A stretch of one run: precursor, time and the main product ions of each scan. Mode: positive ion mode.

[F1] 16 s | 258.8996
(65.0266,2),(70.0656,4),(84.0449,2),(84.0809,3),(104.1071,3),(112.8960,7),(114.8932,38),(116.8915,10),(122.9246,100),(155.0679,4),(169.0970,4),(171.0630,7),(198.8760,4),(203.0560,3)

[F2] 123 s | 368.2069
(58.9349,6),(67.0738,6),(235.2214,7),(268.1541,12),(368.2074,100)

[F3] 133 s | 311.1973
(53.9606,3),(62.0299,3),(111.0918,7),(121.8391,3),(123.0443,11),(201.0548,12),(211.1449,10),(223.0742,4),(254.9247,3),(267.9770,3),(311.1940,100)

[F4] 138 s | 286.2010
(57.0704,9),(84.0445,9),(100.0759,11),(101.0599,15),(109.1015,27),(112.0755,37),(114.0549,52),(142.0863,9),(156.0654,76),(160.0967,9),(174.0761,36),(250.1802,10),(268.1900,11),(286.2032,100)

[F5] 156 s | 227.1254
(83.1094,2),(86.0964,3),(118.0069,1),(121.9432,2),(154.0033,2),(157.0653,2),(199.0870,30),(200.0900,4),(227.1254,100)

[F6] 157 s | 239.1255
(67.0365,8),(81.0703,9),(124.0762,9),(221.1171,10),(239.1250,100)

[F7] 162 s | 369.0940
(81.0556,5),(84.0811,7),(90.0720,5),(109.8541,5),(209.0794,9),(264.0421,6),(369.0948,100)

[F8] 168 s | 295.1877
(84.0814,3),(94.0694,3),(107.0492,4),(147.0437,4),(166.9989,3),(237.1098,6),(267.1031,4),(277.0857,11),(277.1426,4),(278.1755,11),(295.1884,100)

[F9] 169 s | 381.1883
(171.7929,4),(250.8922,4),(363.1775,6),(364.1769,5),(381.1862,100)

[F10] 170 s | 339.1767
(53.0802,5),(116.8451,8),(186.1109,8),(196.0968,15),(339.1781,100)

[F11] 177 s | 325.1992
(84.0808,5),(95.0494,5),(97.0648,5),(101.0597,7),(107.0853,7),(109.0647,6),(151.9875,5),(163.1109,5),(208.8340,5),(237.1096,6),(287.1644,4),(307.1526,6),(307.1905,6),(325.1996,100)

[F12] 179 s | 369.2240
(95.9180,6),(163.9572,7),(165.1359,7),(209.0785,42),(285.0194,13),(369.2266,100)

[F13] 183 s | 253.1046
(55.0549,2),(95.0856,3),(97.0406,2),(112.8668,2),(119.0848,2),(121.0654,2),(206.1544,10),(207.1567,2),(211.0756,6),(225.0922,3),(234.1497,10),(235.1314,4),(238.1595,2),(253.1048,100)

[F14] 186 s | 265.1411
(77.8859,1),(81.0699,1),(123.0804,1),(131.0856,1),(167.9086,1),(219.0805,2),(232.0956,1),(237.0909,4),(247.0755,47),(247.1311,4),(248.0794,4),(265.1411,100)

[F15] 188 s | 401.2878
(79.0496,3),(79.8921,2),(130.0864,3),(180.7998,3),(401.2873,100)

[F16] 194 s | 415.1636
(209.0482,2),(227.0589,26),(245.0697,100),(246.0731,4),(263.0803,60),(264.0836,3),(415.1634,31)

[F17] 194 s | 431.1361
(123.0420,4),(187.0048,3),(209.0781,3),(225.0204,3),(243.0301,7),(261.0421,100),(262.0449,7),(279.0526,6),(349.1971,5),(413.1233,14),(431.1331,11)

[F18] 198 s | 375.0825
(58.9519,5),(111.0798,8),(132.0293,10),(194.1688,7),(203.1922,7),(331.0892,16),(357.0728,11),(375.0819,100)

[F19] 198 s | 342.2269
(93.0699,8),(95.0487,6),(121.0650,6),(123.0423,11),(127.9555,6),(137.0588,8),(246.0698,7),(324.2171,9),(342.2285,100)

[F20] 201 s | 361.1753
(62.0384,5),(113.8802,4),(137.0574,4),(204.0630,57),(273.1224,6),(300.2162,6),(324.1150,5),(361.1718,100)

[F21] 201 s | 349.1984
(64.9635,2),(138.8728,3),(163.0986,5),(349.1980,100)

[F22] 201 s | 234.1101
(67.0545,4),(91.0544,5),(105.0702,6),(107.0856,7),(117.0696,5),(121.1012,7),(131.0857,6),(133.1010,5),(135.0803,5),(147.1160,5),(159.1162,6),(173.1328,8),(189.1259,5),(234.1100,100)

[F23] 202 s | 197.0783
(56.9653,16),(81.0700,4),(162.0329,8),(167.0263,2),(171.0380,10),(173.0361,3),(176.0302,17),(179.1072,3),(180.0433,9),(185.0359,100),(186.0385,5),(194.0412,78),(195.0434,3),(197.0784,3)

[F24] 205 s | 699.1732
(249.0436,6),(267.0518,3),(299.0962,3),(317.1070,5),(325.0745,26),(343.0853,45),(344.0889,5),(361.0994,4),(361.1739,8),(369.0648,75),(370.0683,8),(387.0754,100),(388.0791,9),(410.0914,3)

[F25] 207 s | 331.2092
(84.0811,3),(147.9232,3),(193.0662,3),(200.2260,3),(216.0108,3),(225.0928,8),(249.0928,8),(253.0865,12),(267.1015,20),(271.0969,3),(277.0880,5),(295.0964,41),(296.1016,4),(331.2112,100)

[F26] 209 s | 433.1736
(98.9965,5),(123.0415,13),(252.0850,7),(361.1852,14),(433.1703,100)

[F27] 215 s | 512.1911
(353.1182,3),(367.1340,4),(382.1183,3),(395.1302,7),(405.1122,2),(413.1386,10),(423.1230,100),(424.1269,15),(431.1461,3),(441.1334,25),(442.1372,4),(459.1433,40),(460.1467,5),(477.1554,6)

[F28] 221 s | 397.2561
(70.0655,3),(163.1114,2),(209.0786,4),(327.8546,3),(397.2574,100)

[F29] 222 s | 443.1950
(160.0970,5),(223.0644,3),(241.0745,29),(259.0854,100),(260.0893,5),(277.0959,84),(278.0990,5),(302.1964,3),(443.1947,30)

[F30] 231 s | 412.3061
(55.9814,3),(80.0748,4),(99.9934,4),(123.0415,6),(130.0859,4),(283.7208,4),(367.2754,5),(389.4764,4),(412.3100,100)

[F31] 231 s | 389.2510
(52.0802,1),(104.0707,7),(124.9043,1),(354.2669,2),(371.1796,2),(372.2722,2),(389.2508,100)

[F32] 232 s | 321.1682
(81.0703,99),(93.0701,63),(95.0491,50),(95.0855,100),(107.0854,61),(109.1012,88),(119.0855,50),(121.1016,59),(123.1168,69),(149.1333,53),(202.1084,50),(265.1060,62),(287.1653,91),(305.1713,89)

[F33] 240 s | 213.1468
(55.0548,8),(56.9653,11),(67.0544,8),(81.0701,21),(84.9601,17),(88.0758,9),(93.0700,15),(138.0437,12),(148.1205,7),(157.1013,11),(183.0862,10),(192.0906,14),(201.0960,25),(213.1458,100)

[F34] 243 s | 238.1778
(67.0545,15),(69.0702,7),(81.0699,22),(93.0699,8),(95.0854,24),(107.0851,8),(109.1010,15),(123.0795,7),(238.1776,100)

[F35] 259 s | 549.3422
(89.1059,2),(123.0416,5),(199.9222,2),(266.8406,2),(285.1596,3),(299.1759,44),(300.1830,100),(301.1870,11),(424.2584,7),(425.2668,13),(426.2727,4),(471.3850,3),(549.3417,30)

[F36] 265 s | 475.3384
(123.0419,21),(124.9303,5),(132.9079,6),(137.0571,26),(197.0783,14),(238.7478,6),(342.1121,7),(351.8647,8),(475.3440,100)

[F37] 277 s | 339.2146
(84.0810,4),(93.0697,5),(95.0857,5),(109.1008,5),(121.1010,4),(123.0418,4),(163.1114,4),(179.9906,4),(190.1388,4),(209.0786,12),(219.1407,4),(254.1112,4),(275.1346,5),(339.2139,100)

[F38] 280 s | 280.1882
(67.0545,13),(69.0703,5),(81.0701,19),(95.0855,15),(107.0855,9),(121.1012,6),(123.1168,5),(280.1884,100)

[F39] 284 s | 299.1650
(97.8835,7),(130.1410,6),(133.1014,7),(201.9238,7),(226.9301,6),(255.1334,11),(299.1653,100)

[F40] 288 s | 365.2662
(61.9008,3),(79.0541,3),(81.0698,4),(91.8897,3),(159.1168,4),(167.9854,4),(235.7496,4),(365.2670,100)

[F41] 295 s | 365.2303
(52.0455,2),(93.9093,3),(126.0526,61),(178.9700,3),(203.1404,3),(240.2325,29),(262.2142,42),(307.2720,62),(307.3062,4),(308.2762,5),(365.2295,100)

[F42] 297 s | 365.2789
(60.0242,10),(67.0434,11),(123.0411,12),(126.0527,77),(191.1034,11),(240.2322,47),(262.2140,96),(272.9456,11),(273.2832,11),(276.1826,13),(293.0593,11),(307.2720,100),(309.1264,16)

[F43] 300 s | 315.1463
(58.0154,4),(85.8784,6),(135.1165,7),(161.0601,7),(283.0966,11),(315.1469,100)

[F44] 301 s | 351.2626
(52.9624,4),(95.0857,6),(123.0419,8),(153.0999,11),(196.9814,5),(293.1346,13),(351.2617,100)

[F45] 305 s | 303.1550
(81.0696,9),(119.0858,13),(133.1003,7),(257.1286,12),(276.8502,8),(303.1549,100)

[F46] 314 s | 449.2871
(91.1130,5),(110.0007,6),(139.9164,5),(146.0604,29),(232.7961,6),(298.1421,6),(449.2862,100)

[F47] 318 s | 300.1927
(58.0770,4),(83.0858,4),(237.1040,6),(253.7236,5),(269.0811,5),(300.1937,100)

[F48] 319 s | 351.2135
(69.0361,6),(123.0414,10),(293.1365,15),(307.0938,7),(348.4014,6),(351.2145,100)

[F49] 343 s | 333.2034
(135.0805,4),(226.0858,2),(241.0056,2),(333.2038,100)

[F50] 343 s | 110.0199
(67.0546,6),(72.9373,3),(77.9989,6),(79.0544,2),(81.0699,5),(87.0041,100),(88.0041,4),(90.9478,2),(96.0093,16),(97.0094,3)

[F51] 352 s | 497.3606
(66.0813,5),(86.0390,5),(106.8806,6),(123.0416,12),(147.1440,6),(177.9899,6),(497.3630,100)

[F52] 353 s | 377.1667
(56.9653,36),(59.0260,4),(164.8222,5),(170.9635,27),(188.9742,30),(281.1770,11),(295.1957,42),(299.1895,64),(313.2053,29),(317.2010,33),(359.1565,14),(377.1658,100)

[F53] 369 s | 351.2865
(107.0857,4),(123.0414,10),(193.0833,6),(235.0939,5),(237.1090,9),(293.1351,22),(351.2874,100)

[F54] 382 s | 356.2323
(58.9776,3),(63.0302,4),(100.8999,4),(197.0786,7),(209.0787,12),(283.1150,4),(320.2561,100),(321.2584,19),(356.2314,6)

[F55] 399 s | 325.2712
(57.9828,3),(79.0722,3),(91.8699,4),(123.0418,9),(179.0683,5),(181.0684,4),(181.0833,6),(193.0845,8),(237.1097,12),(267.1202,9),(325.2714,100)

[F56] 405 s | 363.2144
(81.0702,4),(90.9766,14),(95.0851,6),(115.9444,4),(136.1262,4),(141.0426,5),(158.9640,10),(225.2694,5),(260.8729,5),(319.3337,6),(363.2144,100)

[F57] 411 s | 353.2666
(80.9484,5),(123.0416,14),(181.0833,12),(209.0787,6),(295.1509,6),(318.2422,11),(325.9073,5),(353.2662,100)

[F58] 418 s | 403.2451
(69.9219,6),(123.0416,8),(137.0573,5),(147.0418,34),(152.8159,5),(205.1552,5),(217.1207,5),(318.1802,68),(343.2201,11),(345.2371,16),(403.2416,100)

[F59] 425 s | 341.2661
(95.0857,2),(100.9712,2),(109.1012,2),(123.0414,6),(137.0577,3),(146.1393,2),(147.8922,2),(179.0671,2),(181.0829,2),(183.0626,2),(197.0769,2),(209.0790,4),(278.0790,2),(341.2663,100)

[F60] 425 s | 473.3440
(61.9953,4),(64.9778,16),(81.9481,4),(123.0416,5),(178.8494,5),(200.2312,6),(200.9526,17),(231.2611,5),(317.1440,6),(369.4136,5),(465.7568,5),(473.3466,100)

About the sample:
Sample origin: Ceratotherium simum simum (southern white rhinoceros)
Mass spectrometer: Q Exactive
Run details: extract: methanol-water (1:1); sex: female; method: C18 reverse phase, positive ESI, Q Exactive; latitude and longitude as deposited: 32.88 N, 117.23 W; material: feces; setting: zoo; health: healthy
Dataset: SD Zoo - Rhino fecal samples 2019
MassIVE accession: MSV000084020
